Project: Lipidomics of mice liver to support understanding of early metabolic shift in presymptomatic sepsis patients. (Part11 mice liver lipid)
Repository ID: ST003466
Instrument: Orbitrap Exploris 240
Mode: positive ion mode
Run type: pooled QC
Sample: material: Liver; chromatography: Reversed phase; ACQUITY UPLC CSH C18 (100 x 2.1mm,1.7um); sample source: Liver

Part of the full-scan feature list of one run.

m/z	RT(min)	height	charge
923.329	12.49	3.2e6	1
634.541	12.49	2.6e6	1
1073.238	12.49	1.0e6	1
758.568	12.49	4.6e5	-
938.342	12.49	3.6e5	-
268.978	12.50	4.3e5	-
676.587	12.50	3.5e5	-
1028.175	12.50	3.4e5	-
202.078	12.51	2.9e6	1
355.070	12.51	8.7e5	-
359.028	12.51	6.7e5	1
203.086	12.51	6.0e5	-
906.313	12.51	4.2e5	1
214.918	12.51	3.9e5	-
1066.134	12.51	3.0e5	-
1100.265	12.52	1.3e6	1
815.213	12.52	1.2e6	-
892.206	12.52	9.5e5	-
1072.234	12.52	9.1e5	-
893.206	12.52	8.9e5	1
919.309	12.52	8.4e5	-
785.654	12.52	6.1e5	-
937.346	12.52	5.9e5	-
1086.248	12.52	4.2e5	1
918.311	12.52	3.7e5	-
299.062	12.53	7.0e5	1
1050.156	12.53	2.9e5	1
791.625	12.54	7.7e5	1
285.010	12.54	3.8e5	-
759.571	12.54	3.6e5	-
1065.135	12.54	3.5e5	-
872.570	12.54	2.9e5	1
914.231	12.56	8.7e5	1
1104.263	12.56	4.5e5	-
786.657	12.57	3.6e5	-
964.301	12.59	1.9e6	1
686.572	12.60	4.8e5	-
937.270	12.60	3.0e5	-
350.892	12.66	3.7e5	-
681.485	12.68	6.9e5	1
